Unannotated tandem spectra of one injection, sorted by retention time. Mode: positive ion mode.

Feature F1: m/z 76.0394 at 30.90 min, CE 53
> 58.0655 100

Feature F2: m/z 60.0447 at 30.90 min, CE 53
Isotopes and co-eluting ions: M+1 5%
> 50.0423 100

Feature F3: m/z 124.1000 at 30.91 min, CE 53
> 59.0679 25
> 75.9193 23
> 77.0913 100
> 79.0540 25

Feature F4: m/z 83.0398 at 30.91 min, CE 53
> 56.8651 89
> 58.6468 100
> 63.7744 78
> 65.0210 81

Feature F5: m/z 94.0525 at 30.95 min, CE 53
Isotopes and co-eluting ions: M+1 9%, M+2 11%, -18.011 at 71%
> 52.0185 100
> 55.3015 61
> 57.5821 59
> 65.6911 62
> 69.5034 82
> 77.1352 60
> 94.0523 80

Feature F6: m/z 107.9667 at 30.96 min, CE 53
> 62.9998 100
> 69.0608 35

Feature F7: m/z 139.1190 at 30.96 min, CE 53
> 92.1106 78
> 98.0602 100
> 121.0401 96

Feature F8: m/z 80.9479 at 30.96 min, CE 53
> 53.9979 49
> 54.0342 100
> 67.0291 2

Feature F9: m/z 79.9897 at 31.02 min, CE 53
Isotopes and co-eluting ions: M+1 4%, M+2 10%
> 51.1448 76
> 53.0219 100
> 59.4283 89
> 74.2330 86

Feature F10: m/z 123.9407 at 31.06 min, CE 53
> 51.5870 24
> 54.1782 26
> 60.4204 26
> 77.0913 100
> 78.5497 27
> 99.7563 32
> 100.5075 32
> 112.5394 36

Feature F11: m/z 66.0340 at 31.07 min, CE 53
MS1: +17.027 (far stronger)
> 52.4859 6
> 66.0340 100

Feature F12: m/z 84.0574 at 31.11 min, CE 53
> 56.0498 100
> 65.0548 36
> 67.9954 37

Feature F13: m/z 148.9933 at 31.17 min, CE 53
> 50.3783 78
> 55.0128 70
> 71.7174 77
> 92.0028 100
> 93.8822 86
> 100.2755 83

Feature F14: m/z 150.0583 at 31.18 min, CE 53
> 56.0497 68
> 61.0108 100
> 104.0535 60
> 121.8373 53

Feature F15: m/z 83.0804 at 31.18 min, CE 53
> 62.3986 94
> 69.6489 100

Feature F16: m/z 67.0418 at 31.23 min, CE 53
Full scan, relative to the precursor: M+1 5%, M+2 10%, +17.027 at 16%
> 55.9139 90
> 67.0418 100

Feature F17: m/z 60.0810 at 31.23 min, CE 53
> 58.9496 1
> 60.0447 11
> 60.0811 100

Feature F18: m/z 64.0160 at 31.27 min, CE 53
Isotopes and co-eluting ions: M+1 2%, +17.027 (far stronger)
> 57.4240 58
> 64.0184 100

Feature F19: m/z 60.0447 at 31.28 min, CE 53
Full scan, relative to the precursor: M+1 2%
> 60.0447 9
> 60.0811 100

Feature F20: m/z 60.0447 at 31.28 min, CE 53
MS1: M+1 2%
> 53.6581 100

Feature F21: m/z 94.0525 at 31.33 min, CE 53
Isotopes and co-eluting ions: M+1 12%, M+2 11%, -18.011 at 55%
> 52.0186 100
> 56.6474 56
> 57.8561 52
> 70.3218 49
> 72.8722 53
> 74.4518 46
> 75.8549 59
> 85.1444 57
> 90.0200 51

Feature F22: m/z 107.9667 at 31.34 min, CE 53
> 52.9479 38
> 62.9999 100
> 77.1013 38
> 92.0036 60

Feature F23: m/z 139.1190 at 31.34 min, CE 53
> 55.0425 31
> 59.9154 29
> 92.1105 87
> 93.0449 32
> 98.0600 58
> 121.0399 100
> 124.8596 33

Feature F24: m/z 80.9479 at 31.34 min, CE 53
> 53.9978 42
> 54.0342 100

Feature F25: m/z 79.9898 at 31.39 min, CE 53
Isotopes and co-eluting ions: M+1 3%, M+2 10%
> 57.7739 90
> 70.9761 100

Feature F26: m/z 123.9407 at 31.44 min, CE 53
> 59.0680 32
> 65.9139 32
> 77.0912 100

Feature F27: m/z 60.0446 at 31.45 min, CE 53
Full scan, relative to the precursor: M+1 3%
> 51.5413 100

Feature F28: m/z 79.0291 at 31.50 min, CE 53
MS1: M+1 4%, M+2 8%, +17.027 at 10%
> 52.0186 100
> 79.0294 8

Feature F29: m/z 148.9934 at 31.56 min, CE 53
> 51.7077 65
> 56.8032 65
> 62.7883 68
> 81.1885 82
> 83.4565 85
> 86.2462 100
> 89.3446 93
> 93.4933 88
> 98.3919 89
> 102.8996 80

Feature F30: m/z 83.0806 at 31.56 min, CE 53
> 54.6741 86
> 56.5899 97
> 69.6549 95
> 75.3000 100

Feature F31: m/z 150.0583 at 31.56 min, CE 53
> 56.0499 100
> 56.7919 37
> 61.0109 74
> 68.7794 38
> 98.2343 42

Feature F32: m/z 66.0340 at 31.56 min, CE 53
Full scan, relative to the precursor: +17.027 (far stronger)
> 51.5601 4
> 55.2026 5
> 56.4926 4
> 66.0340 100

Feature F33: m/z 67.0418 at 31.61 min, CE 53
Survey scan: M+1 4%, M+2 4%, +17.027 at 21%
> 50.7448 77
> 63.0757 76
> 64.0867 100
> 67.0418 95

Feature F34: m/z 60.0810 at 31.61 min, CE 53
> 60.0447 12
> 60.0811 100

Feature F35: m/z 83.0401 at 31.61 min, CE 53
> 50.5054 91
> 50.5658 85
> 71.0832 100
> 75.1281 91

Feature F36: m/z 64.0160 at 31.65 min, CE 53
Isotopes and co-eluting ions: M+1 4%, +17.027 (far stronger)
> 54.0710 25
> 56.8516 24
> 64.0183 100

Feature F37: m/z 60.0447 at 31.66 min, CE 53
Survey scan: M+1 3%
> 60.0447 10
> 60.0811 100

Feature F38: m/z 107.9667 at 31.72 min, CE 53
> 62.9998 100
> 85.0667 36
> 92.0047 47

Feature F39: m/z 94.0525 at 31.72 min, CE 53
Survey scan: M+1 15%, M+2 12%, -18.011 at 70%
> 52.0185 100
> 92.0022 76
> 94.0524 69

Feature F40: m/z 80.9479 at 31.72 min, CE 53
> 53.9979 51
> 54.0342 100

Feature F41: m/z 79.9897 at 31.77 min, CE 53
> 50.9487 86
> 51.2655 84
> 53.3397 80
> 53.4468 93
> 55.2248 84
> 60.1331 88
> 62.7771 90
> 64.3509 100
> 66.5566 96
> 66.6504 88

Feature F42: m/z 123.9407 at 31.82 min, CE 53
> 77.0912 91
> 79.0546 92
> 91.9996 54
> 92.0047 100
> 95.0486 47

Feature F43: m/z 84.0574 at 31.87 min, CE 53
> 56.0497 100
> 68.3339 29

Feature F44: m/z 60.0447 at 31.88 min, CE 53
> 55.2531 100

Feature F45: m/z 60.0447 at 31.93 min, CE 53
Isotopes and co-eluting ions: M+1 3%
> 50.0955 92
> 50.4529 94
> 50.6070 83
> 50.9473 84
> 51.0837 90
> 54.0828 83
> 55.3436 100
> 55.3939 86
> 55.5814 81
> 56.0680 83
> 56.2463 96
> 56.3958 85
> 57.3471 86
> 58.4981 85

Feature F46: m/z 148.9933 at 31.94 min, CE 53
> 57.5137 75
> 69.3377 83
> 114.0993 99
> 139.5293 90
> 144.2187 100

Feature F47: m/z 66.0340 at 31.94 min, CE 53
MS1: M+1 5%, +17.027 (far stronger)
> 58.6950 6
> 63.7223 5
> 66.0341 100

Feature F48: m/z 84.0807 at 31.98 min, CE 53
> 56.0499 69
> 84.0808 100

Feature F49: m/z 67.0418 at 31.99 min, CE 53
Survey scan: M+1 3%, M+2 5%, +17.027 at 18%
> 52.3661 86
> 53.7765 98
> 62.8875 100

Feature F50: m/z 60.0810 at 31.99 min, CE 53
> 53.9448 1
> 60.0811 100

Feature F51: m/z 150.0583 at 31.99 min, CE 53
> 56.0497 72
> 61.0109 100
> 61.0499 47
> 92.0041 80
> 104.0530 90

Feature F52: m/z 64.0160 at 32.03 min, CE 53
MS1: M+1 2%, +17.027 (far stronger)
> 52.7210 53
> 55.8687 53
> 56.8737 56
> 64.0185 100

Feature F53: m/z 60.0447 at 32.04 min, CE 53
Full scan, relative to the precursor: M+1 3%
> 60.0447 13
> 60.0811 100

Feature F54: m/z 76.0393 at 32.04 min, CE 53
> 58.0654 100
> 65.4874 34

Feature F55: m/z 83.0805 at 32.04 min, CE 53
> 55.7288 92
> 56.0055 90
> 59.7383 95
> 63.8624 96
> 68.8760 93
> 74.9902 100

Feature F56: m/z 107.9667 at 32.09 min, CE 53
> 62.9998 100
> 102.9225 31

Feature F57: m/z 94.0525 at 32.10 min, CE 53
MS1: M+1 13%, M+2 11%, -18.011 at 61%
> 51.4810 57
> 54.6146 76
> 69.5458 77
> 72.3104 71
> 91.7866 67
> 92.0003 100
> 92.0051 96

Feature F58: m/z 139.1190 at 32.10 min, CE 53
> 63.0622 24
> 92.0027 63
> 92.1103 83
> 98.0601 95
> 121.0399 100

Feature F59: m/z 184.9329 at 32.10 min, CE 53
> 52.7995 82
> 59.9219 74
> 63.1999 94
> 74.1965 79
> 84.0445 86
> 91.8428 100
> 115.9927 89

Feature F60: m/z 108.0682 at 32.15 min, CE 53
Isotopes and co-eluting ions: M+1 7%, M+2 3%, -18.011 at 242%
> 62.9998 100
> 69.1525 36
> 86.7137 41

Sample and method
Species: Mus musculus
MS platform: Thermo Q Exactive Orbitrap
Study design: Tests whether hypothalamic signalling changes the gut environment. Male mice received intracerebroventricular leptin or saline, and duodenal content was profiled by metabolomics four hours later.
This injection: material: duodenum intestinal content; time: 4 h after injection; treatment: vehicle (saline); treatment group: Vehicle; sample source: Intestinal content
Dataset: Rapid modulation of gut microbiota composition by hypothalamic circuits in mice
